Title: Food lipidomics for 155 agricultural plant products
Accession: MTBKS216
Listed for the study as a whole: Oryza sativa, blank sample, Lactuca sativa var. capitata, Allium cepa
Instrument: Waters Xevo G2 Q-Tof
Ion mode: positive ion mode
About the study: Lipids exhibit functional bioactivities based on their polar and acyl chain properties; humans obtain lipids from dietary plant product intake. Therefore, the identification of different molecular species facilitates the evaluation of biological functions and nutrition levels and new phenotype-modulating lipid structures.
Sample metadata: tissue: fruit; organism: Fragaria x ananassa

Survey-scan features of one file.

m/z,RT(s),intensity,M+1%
945.847,574,8.1e2,-
1009.894,574,6.9e2,-
112.111,574,3.0e2,-
974.824,574,2.4e2,-
1047.945,574,5.0e2,-
410.394,575,4.2e2,-
978.803,576,5.9e2,-
279.156,576,3.0e2,-
151.126,576,2.2e2,-
1027.931,577,7.0e2,-
1074.935,577,3.2e2,-
986.874,578,1.0e3,-
1087.950,578,1.0e3,-
1006.890,578,5.3e2,-
1015.912,578,2.5e2,-
1073.958,578,7.0e2,-
1072.928,578,6.7e2,-
1086.980,578,5.3e2,-
1000.939,578,4.9e2,-
129.104,578,3.9e2,-
963.797,578,2.3e2,-
1044.919,578,2.2e2,-
970.881,579,9.4e2,-
1012.880,579,5.6e2,-
427.381,579,4.7e2,-
139.122,579,4.6e2,-
1059.943,580,2.9e2,-
939.829,580,2.3e2,-
971.899,581,6.9e2,-
1074.957,581,5.3e2,-
1028.924,581,3.1e2,-
895.752,581,2.2e2,-
763.626,581,2.2e2,-
918.859,581,1.0e3,-
1036.916,581,6.2e2,-
301.220,581,3.1e2,-
1035.919,581,2.4e2,-
183.150,582,4.4e2,-
169.133,582,8.1e2,-
199.172,582,2.8e2,-
